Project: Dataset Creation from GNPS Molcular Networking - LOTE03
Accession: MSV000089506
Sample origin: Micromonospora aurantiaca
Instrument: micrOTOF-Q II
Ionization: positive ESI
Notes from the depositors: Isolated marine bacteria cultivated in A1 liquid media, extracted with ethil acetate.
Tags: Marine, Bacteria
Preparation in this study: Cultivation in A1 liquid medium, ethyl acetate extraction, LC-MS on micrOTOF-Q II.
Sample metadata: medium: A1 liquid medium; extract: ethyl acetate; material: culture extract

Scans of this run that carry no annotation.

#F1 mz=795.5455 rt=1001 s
strong (>30%): 369.2454 370.2488 387.2570
medium (5-30%): 147.0843 351.2345 352.2363 371.2498 388.2593
weak (<5%): 148.0883 173.1017 333.2208 334.2252 373.2742 389.2625

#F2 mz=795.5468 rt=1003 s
strong (>30%): 369.2456 370.2487 387.2560
medium (5-30%): 147.0837 333.2222 351.2360 352.2360 371.2490 388.2588
weak (<5%): 95.0836 148.0843 173.1006 334.2225 389.2609

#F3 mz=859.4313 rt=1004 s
strong (>30%): 369.2456 419.1988 420.2145 434.2343 435.2348 454.3572 497.2436 498.2518 525.2382 526.2507 540.2768 541.2748
medium (5-30%): 355.2650 542.2809

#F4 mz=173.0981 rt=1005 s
strong (>30%): 115.0452 116.1129 127.0346 128.0560 129.0704
medium (5-30%): 91.0418 102.0499 104.0592 126.0390 146.0589

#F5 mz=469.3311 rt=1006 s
strong (>30%): 355.2659
medium (5-30%): 356.2682 373.2769 374.2786
weak (<5%): 105.0710 107.0832 328.1228 337.2509 357.2750 399.2957 400.2981 415.2858 416.2812 417.3083

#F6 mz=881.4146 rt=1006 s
strong (>30%): 355.2570 373.2833 416.1997 417.2329 439.3251 457.3334 474.2897 475.2968
medium (5-30%): 311.1119 359.1771 421.3115 476.3057 493.2508 679.3437

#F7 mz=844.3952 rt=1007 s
strong (>30%): 420.2170 526.2610 527.2598
medium (5-30%): 331.1645 419.1959 421.2179 480.2426 497.2450 498.2465 528.2616 827.4041 828.4049
weak (<5%): 508.2449 525.2308

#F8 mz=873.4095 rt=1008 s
strong (>30%): 448.2115 449.2137 450.2226 497.2456 540.2702 554.2554 555.2546 556.2611
medium (5-30%): 355.2696 434.2307 469.3307 498.2456 856.3905 857.4006

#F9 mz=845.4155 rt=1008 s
strong (>30%): 420.2150 421.2168 526.2581 527.2629
medium (5-30%): 331.1609 422.2230 480.2435 497.2436 498.2430 499.2517 528.2702 828.4048 829.3936
weak (<5%): 332.1677

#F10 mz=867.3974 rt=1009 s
strong (>30%): 296.1597 343.1622 345.1849 402.2033 403.2041 444.2170 497.2452 508.2536 550.2581 663.3214 708.3188 867.3964
medium (5-30%): 551.2593 637.2993

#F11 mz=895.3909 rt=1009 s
strong (>30%): 281.1582 328.1619 329.1559 386.2038 388.2261 429.1436 471.2599 472.2079 584.2789 586.2709 736.3237 852.4082 853.4254 865.3821

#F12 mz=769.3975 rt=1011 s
strong (>30%): 480.2541 481.2544
medium (5-30%): 134.0986 451.2352 452.2388 482.2589
weak (<5%): 273.1201 290.1523 301.1571 369.2527 412.1956 453.2397 462.2397 479.9911

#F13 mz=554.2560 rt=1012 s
strong (>30%): 276.1435 359.1494 360.1745 398.1764 400.2092 415.1455 416.2526 418.1639 418.3015 440.2089 511.3138 536.2659 538.2628 552.2944

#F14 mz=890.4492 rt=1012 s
strong (>30%): 448.2015 449.2188 450.2108 554.2435 555.2595 556.2616
medium (5-30%): 420.2136 421.2188 497.2498 498.2372 499.2434 526.2592 527.2623 538.2520

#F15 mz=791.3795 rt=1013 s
strong (>30%): 369.2470 387.2586 791.3777
medium (5-30%): 333.2264 351.2289 370.2627 388.2560 473.2235 554.2817 600.2885 603.5306 685.3467 686.3466 687.3414

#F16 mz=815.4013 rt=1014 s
strong (>30%): 390.2058 391.2093 496.2491 497.2497
medium (5-30%): 301.1561 355.2675 387.2547 392.2108 498.2488 797.3932 798.3918 799.3879
weak (<5%): 479.2383 499.2469

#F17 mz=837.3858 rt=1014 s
strong (>30%): 372.1907 837.3813
medium (5-30%): 111.0548 266.1462 313.1463 315.1310 329.1094 373.1984 527.2763 632.3104 633.3045 677.3148 678.3123 807.3669

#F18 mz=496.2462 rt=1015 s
strong (>30%): 110.0665 337.2460 390.1985 443.3225 444.3203 461.3254
medium (5-30%): 278.1010 301.1488 338.2724 383.2536 427.2326 459.3001 462.2667 478.2682

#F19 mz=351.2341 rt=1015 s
strong (>30%): 310.2361 314.1729 333.2195 334.2346
medium (5-30%): 93.0679 121.0763 264.1359 287.0863 290.1532 296.1671 305.2178 307.2050 317.2032 349.1125

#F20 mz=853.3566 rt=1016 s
strong (>30%): 329.1224 345.0859 387.2452 416.1705 432.2167 467.1974 468.1831 469.3175 538.2537 693.2888 839.3684 853.3649
medium (5-30%): 273.0518 497.2522

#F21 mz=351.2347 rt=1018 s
strong (>30%): 333.1125 333.2286 334.2210
medium (5-30%): 93.0698 107.0902 275.1974 297.1104 300.0901 303.0672 309.1927 310.2359 331.1631 332.1761 349.1133

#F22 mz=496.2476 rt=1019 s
strong (>30%): 110.0620 111.0629 301.1516 335.2402 337.2578 390.2078 443.3178 444.3196 461.3430
medium (5-30%): 302.1440 361.1735 391.2387 441.2864 459.2809

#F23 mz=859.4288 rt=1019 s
strong (>30%): 434.2329 435.2373 496.2500 497.2487 498.2468 540.2777 541.2789
medium (5-30%): 300.1932 303.1366 328.1890 390.2034 436.2379 542.2785 842.4232

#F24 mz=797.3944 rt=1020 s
strong (>30%): 369.2405 370.2409 371.2504 374.2711 375.2752 387.2536 388.2539 389.2584 390.2078 409.2535 410.2374 797.4032
medium (5-30%): 356.2672 480.2490

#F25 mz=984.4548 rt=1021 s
strong (>30%): 984.4557
medium (5-30%): 272.1175 273.1328 288.1365 299.1393 301.1488 329.1414 400.1926 489.2243 807.3800 808.3780 825.3914 826.4151 967.4498

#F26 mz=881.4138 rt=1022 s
strong (>30%): 357.1756 358.1877 359.1769 416.2208 417.2187 722.3419
medium (5-30%): 111.0484 310.1747 387.2469 480.2884 571.3090 677.3378 678.3324 852.3792

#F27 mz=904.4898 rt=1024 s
strong (>30%): 434.2378 445.2235 497.2416 498.2495 540.2737 541.2765 542.2838
medium (5-30%): 300.1956 346.1743 436.2503 444.2133 500.2695 543.2964 551.2704

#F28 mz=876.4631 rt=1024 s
strong (>30%): 435.2329 540.2745 541.2784 542.2808
medium (5-30%): 300.1900 303.1371 434.2369 436.2416 497.2427 498.2472 499.2441 523.2623 842.4114 843.4146

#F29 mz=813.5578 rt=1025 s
strong (>30%): 353.2496 355.2653 371.2609 372.2640 373.2762 389.2725 391.2844
medium (5-30%): 335.2384 354.2536 356.2677 374.2789 390.2461 407.2838 496.2491

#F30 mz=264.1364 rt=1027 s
strong (>30%): 121.0521 148.0654
medium (5-30%): 106.0406 107.0454 122.0605 123.0683 133.0539 139.0230 149.0686 164.0190 196.0709 208.0710
weak (<5%): 94.0372 119.0378

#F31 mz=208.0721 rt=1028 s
strong (>30%): 91.0418 105.0658 115.0547 117.0302 125.1392 165.1479
medium (5-30%): 78.9574 95.0883 96.9843 99.0616 104.0568 107.0838 115.9641 164.0161

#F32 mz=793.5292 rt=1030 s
strong (>30%): 353.2494 355.2640 369.2481 371.2585 373.2762 387.2571 388.2572
medium (5-30%): 335.2402 354.2487 370.2441 372.2611 374.2807 389.2681 391.2863

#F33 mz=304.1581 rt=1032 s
strong (>30%): 268.1286 286.1407 287.1394
medium (5-30%): 95.0536 103.0672 104.0600 105.0360 106.0748 110.0663 120.0410 266.1734 269.1318 288.1659 302.2726

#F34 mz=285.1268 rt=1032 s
strong (>30%): 104.0493 105.0353 132.0473
medium (5-30%): 106.0452 118.0593 133.0521 136.0784 150.0622
weak (<5%): 107.0513 119.0634 120.0469 148.0859 269.1365 270.0630

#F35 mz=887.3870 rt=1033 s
strong (>30%): 448.2158 497.2317 511.2193 536.2437 554.2736 871.3898 872.3868
medium (5-30%): 299.1371 304.1381 430.2286 463.2083 529.2446 783.3829 784.3719

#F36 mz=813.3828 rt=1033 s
strong (>30%): 353.2507 355.2652 371.2596 373.2784 391.2824 496.2463
medium (5-30%): 335.2418 372.2685 374.2821 389.2776 390.2079 409.3010 480.2610 497.2406

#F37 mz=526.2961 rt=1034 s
strong (>30%): 134.0992 293.1867 329.1880 330.1921 508.2850
medium (5-30%): 103.0571 118.0712 119.0711 120.0865 135.1008 294.1921 301.1969 319.1601 509.2869

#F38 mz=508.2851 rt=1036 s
strong (>30%): 107.0837 278.8661 286.1627 315.1632 329.1872 333.1468 349.1660 354.1686 362.1364 415.3045 471.3871 488.3240 490.2830 492.2119

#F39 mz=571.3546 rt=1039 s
strong (>30%): 293.1897 329.1866 508.2857 509.2833
medium (5-30%): 105.0631 134.0996 136.0752 270.1667 294.1833 330.1817 347.2156 403.2569 436.2932 510.3109

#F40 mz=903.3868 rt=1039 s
strong (>30%): 304.1747 335.1288 402.2028 448.2105 490.2605 491.2376 498.2629 523.2105 554.2426 705.2847 842.3786 859.4141 886.3586 887.3944

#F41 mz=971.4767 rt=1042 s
strong (>30%): 273.1249 287.1388 288.1359 336.1640 476.2253 526.2942 527.3153 644.3235 791.3431 942.3877 943.3784 944.3647 957.3658 971.4772

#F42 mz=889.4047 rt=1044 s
strong (>30%): 872.4108 873.4033
medium (5-30%): 333.1801 348.1812 431.3210 432.2162 433.2166 484.3280 486.2579 529.2543 538.2614 539.2418 573.2886 874.3992

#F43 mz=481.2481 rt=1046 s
strong (>30%): 96.0456 288.1273 344.1823 359.2038 371.2614 373.2501 413.3153 427.2907 429.3020 431.3253 444.3228 445.2971 446.3046 479.1803

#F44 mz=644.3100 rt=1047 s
strong (>30%): 297.1580 313.1172 484.2354 644.3127
medium (5-30%): 258.2824 298.1718 314.1190 318.2994 388.1808 439.2397 483.2421 485.2346 613.2944 614.2962

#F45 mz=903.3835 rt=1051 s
strong (>30%): 434.2260 540.2746 541.2686 843.3913 886.3783 887.3893
medium (5-30%): 299.1365 372.1746 498.2647 842.3911 844.4138 860.3647 861.4241 888.3779

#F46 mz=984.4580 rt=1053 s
strong (>30%): 984.4600
medium (5-30%): 273.1389 288.1329 299.1411 301.1557 303.1626 329.1499 400.1910 497.2484 808.3791 809.3885 825.3877 826.3932 954.4553

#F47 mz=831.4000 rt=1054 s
strong (>30%): 407.2855 427.3195 428.2838 429.2622 496.2483 813.3894 814.4002
medium (5-30%): 355.2702 371.2603 390.2129 425.2867 426.3262 455.2014 497.2519

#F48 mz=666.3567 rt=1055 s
strong (>30%): 258.2825 288.1322 303.1684 353.2516 371.2564 372.2732 407.2797
medium (5-30%): 318.2980 335.2359 347.1957 354.2623 373.2672 433.2507 666.3584

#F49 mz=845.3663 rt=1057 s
strong (>30%): 510.2631 511.2750 828.3681
medium (5-30%): 331.1712 453.2101 481.2529 495.2784 695.3321 712.3541 784.3837 802.3987 811.4011 827.3615 829.3755

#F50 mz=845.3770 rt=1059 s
strong (>30%): 510.2628 828.3851
medium (5-30%): 299.1354 471.2210 481.2483 482.2646 511.2646 512.2676 740.3497 784.3737 802.3979 811.3674 827.3724 829.3629

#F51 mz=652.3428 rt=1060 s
strong (>30%): 100.0375 333.1799 474.2383 497.2339 634.3224 635.3201
medium (5-30%): 133.0906 287.1483 354.2437 376.1535 473.2299 487.3044 537.4855 650.3961

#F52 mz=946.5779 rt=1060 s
strong (>30%): 438.3420 439.3439 541.3099 559.3172 601.4496 932.3619
medium (5-30%): 320.1479 332.1164 440.3324 484.2230 536.2237 542.1902 599.4261 600.4399

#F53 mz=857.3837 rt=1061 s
strong (>30%): 418.2122 432.2156 434.2083 524.2431 538.2480 539.2692 540.2715 840.3703 841.3706 842.3869
medium (5-30%): 481.2512 514.2402 541.2618 825.3767

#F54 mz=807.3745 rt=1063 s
strong (>30%): 313.1186 460.2254 461.2267 807.3715
medium (5-30%): 299.1390 314.1215 354.1811 355.1799 389.2676 462.2327 647.2899 648.3080 776.3492 777.3540

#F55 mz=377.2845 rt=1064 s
strong (>30%): 91.0535 104.0561 105.0746 107.0770 269.1761 330.1653 341.2722 343.2377 358.1860 360.1382 361.2526 362.1302 375.1662 375.2142

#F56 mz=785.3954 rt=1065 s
strong (>30%): 466.2390 467.2403
medium (5-30%): 134.0999 468.2430 481.2479 482.2502
weak (<5%): 135.1021 287.1400 288.1436 450.2297 483.2568

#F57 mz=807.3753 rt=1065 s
strong (>30%): 313.1158 460.2241 461.2287 807.3724
medium (5-30%): 299.1339 314.1230 354.1808 355.1903 462.2224 647.2989 648.3001 777.3648
weak (<5%): 300.1452 776.3521

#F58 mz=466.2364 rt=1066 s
strong (>30%): 331.1567 389.2742 412.2738 413.3051 431.3369 432.2553
medium (5-30%): 111.0479 332.2561 353.2354 371.2647 385.1111 411.2739 448.2479 450.2557

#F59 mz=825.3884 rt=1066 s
strong (>30%): 807.3846 808.3712 809.3793
medium (5-30%): 303.1710 346.1462 361.1922 430.2058 449.2251 466.2400 467.2168 468.2337 719.3439 720.3525 810.3760

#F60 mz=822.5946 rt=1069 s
strong (>30%): 389.2722 390.2747 434.3298 435.3326 807.3766
medium (5-30%): 273.1258 353.2455 361.1882 391.2750 436.3282 449.2182 467.2339 719.3467 808.3795

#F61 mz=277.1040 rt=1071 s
strong (>30%): 259.0882
medium (5-30%): 204.0911 258.0803 260.0955
weak (<5%): 229.0756 244.0616 257.0672

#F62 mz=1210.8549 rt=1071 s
strong (>30%): 389.2708 434.3310 435.3347
medium (5-30%): 390.2745 436.3351 819.3746 822.5939 823.5984
weak (<5%): 371.2520 391.2768 427.2275 820.3838 824.5952 825.3776

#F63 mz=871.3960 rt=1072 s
strong (>30%): 269.1697 270.1682 304.1249 305.1320 386.2161 387.2150 430.1989 431.2034 432.2047 519.2330 538.2650 734.3285 735.3483 855.4030

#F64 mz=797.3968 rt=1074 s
strong (>30%): 389.2719 402.2037 411.2544 467.2342 468.2384 779.3804 780.3881 797.3967
medium (5-30%): 331.1665 361.1918 449.2226 508.2520 691.3441 781.3870

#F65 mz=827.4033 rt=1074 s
strong (>30%): 402.2070 403.2058 404.2108 466.2338 480.2558 508.2492 509.2526 510.2492 810.3893 811.3727
medium (5-30%): 481.2527 497.2451 498.2380 812.3734

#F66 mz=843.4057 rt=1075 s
strong (>30%): 402.2059 403.2078 497.2467 508.2501 509.2498
medium (5-30%): 304.1302 404.2143 418.1986 490.2375 498.2481 510.2582 524.2405 525.2536 826.3903

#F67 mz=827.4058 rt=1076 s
strong (>30%): 402.2029 403.2068 404.2171 480.2571 497.2485 508.2518 509.2524 510.2617 810.3961 811.3870
medium (5-30%): 405.2180 466.2394 809.3838 812.3743

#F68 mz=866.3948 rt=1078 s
strong (>30%): 304.1303 386.1967 430.1944 474.2385 518.2307 733.3234 790.3613 821.3323
medium (5-30%): 269.1808 463.2137 789.3679 807.3767 825.3773 853.3536

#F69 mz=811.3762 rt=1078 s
strong (>30%): 304.1356 372.1957 460.2283 794.3536 795.3806
medium (5-30%): 301.1529 346.1656 373.2015 449.2097 467.2278 468.2324 478.2351 480.2316 793.3541

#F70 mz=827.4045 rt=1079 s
strong (>30%): 361.1867 404.2216 467.2340 497.2456 510.2644 809.3930 810.3920 811.3940 827.4117
medium (5-30%): 305.1855 449.2223 468.2364 480.2513 511.2657

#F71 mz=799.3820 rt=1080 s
strong (>30%): 374.1735 480.2461 481.2370
medium (5-30%): 134.0985 275.1411 375.1772 466.2343 467.2368 482.2320 494.2747 781.3780 782.3674
weak (<5%): 376.1705 783.3770

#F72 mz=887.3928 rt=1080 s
strong (>30%): 870.3741 871.3855
medium (5-30%): 299.1416 387.1917 419.1860 518.2456 529.2362 530.2367 558.3091 559.2966 826.3796 827.3831 844.4053 872.3956

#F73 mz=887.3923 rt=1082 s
strong (>30%): 530.2419 826.3719 870.3933 871.3900 872.3873
medium (5-30%): 512.2227 529.2333 531.2370 553.2770 558.3067 782.3271 783.3575 827.3727 845.3942

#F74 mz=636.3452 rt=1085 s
strong (>30%): 317.1855
medium (5-30%): 134.0991 303.1675 318.1916 481.2488
weak (<5%): 119.0742 128.1066 135.0996 288.1352 319.1919 320.1780 359.1805 450.2365 482.2586

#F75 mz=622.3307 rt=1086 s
strong (>30%): 303.1730
medium (5-30%): 134.0985 304.1747
weak (<5%): 114.0939 119.0799 135.1058 343.2179 344.2120 481.2537 482.2422 483.2351

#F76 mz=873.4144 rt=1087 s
strong (>30%): 432.1906 514.2301 856.4023 857.4142
medium (5-30%): 319.1448 495.2362 510.2546 513.2451 538.2321 539.2794 540.2870 768.3431 812.3774 859.3995

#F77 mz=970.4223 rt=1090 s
strong (>30%): 317.1235 319.1594 497.2306 498.2418 547.2534 548.2631 654.3153 904.3553 923.4494 935.4089 952.4310 953.4141 954.4187 955.4299

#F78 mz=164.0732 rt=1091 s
strong (>30%): 105.0731
medium (5-30%): 102.0448 103.0523 107.0273 107.1077 108.0745 109.0449 122.0901
weak (<5%): 81.0962

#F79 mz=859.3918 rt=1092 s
strong (>30%): 418.1999 524.2491 525.2527 842.3859 843.3928
medium (5-30%): 419.1866 423.1926 497.2403 508.2547 529.2339 530.2403 754.3677 825.3583 826.3765

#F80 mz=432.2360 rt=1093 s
strong (>30%): 95.0762 105.0632 273.2131 288.0919 353.2581 355.2530 361.3185 395.3058 396.2393 397.2742 414.2304 415.3245 430.2608
medium (5-30%): 379.2519

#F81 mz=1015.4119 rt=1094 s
strong (>30%): 299.1477 300.1333 406.0882 431.1634 491.1829 997.3949 998.4410 1015.4085
medium (5-30%): 288.1436 380.1352 416.2184 457.2379 497.2538 999.4218

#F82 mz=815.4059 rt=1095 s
strong (>30%): 289.1794 355.2682 426.3233 427.2622 471.2323 472.2354 480.2558 710.3810 797.4014 798.3934 799.3948 815.3964
medium (5-30%): 373.2873 453.2264

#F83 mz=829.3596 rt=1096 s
strong (>30%): 471.2299 811.3776 812.3767
medium (5-30%): 287.1696 453.2162 454.2198 472.2364 494.2727 723.3469 724.3221 767.3667 768.3751 813.3677 814.3912

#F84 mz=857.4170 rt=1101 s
strong (>30%): 538.2612 539.2635
medium (5-30%): 134.0979 418.1996 481.2516 482.2531 497.2434 524.2498 540.2631
weak (<5%): 483.2468 823.3737 825.3801 841.3791 842.3734

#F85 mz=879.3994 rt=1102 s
strong (>30%): 433.2314 488.2572 489.2655 836.4039 837.4142 863.4024 864.4095
medium (5-30%): 313.1216 314.1237 327.1668 382.2060 490.2540 533.2584 676.3130

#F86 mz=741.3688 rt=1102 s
strong (>30%): 351.2130 617.3138 635.3210 723.3526 724.3720 741.3599
medium (5-30%): 376.1707 404.2729 494.2611 585.2721 604.3032 618.3124 636.3233 692.3286

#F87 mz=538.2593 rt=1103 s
strong (>30%): 105.0631 134.0917 293.1837 301.2085 334.1904 337.2411 338.2630 355.2655 391.2858 400.2670 402.2763 482.3699 483.3658 500.3789

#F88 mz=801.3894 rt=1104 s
strong (>30%): 466.2364 471.2190 783.3682 784.3778 801.3966
medium (5-30%): 275.1723 331.1657 365.1771 467.2440 472.2338 508.2596 695.3344 696.3411 785.3755

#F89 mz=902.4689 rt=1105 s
strong (>30%): 538.2542 539.2659 540.2634
medium (5-30%): 134.0969 359.1640 448.2054 481.2619 482.2447 554.2628 823.3657 841.3681 869.3814 887.3911 888.4057

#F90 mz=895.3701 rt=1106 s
strong (>30%): 311.1284 340.1544 448.3155 455.3279 472.2219 506.2279 507.2268 700.3621 718.3301 848.4022 852.3552 853.3887 854.3922 866.3970

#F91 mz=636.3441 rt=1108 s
strong (>30%): 134.0992 317.1884
medium (5-30%): 128.1092 318.1899 481.2491 482.2495
weak (<5%): 119.0749 135.1023 288.1334 319.1920 359.1729 378.1846 449.2215 450.2266
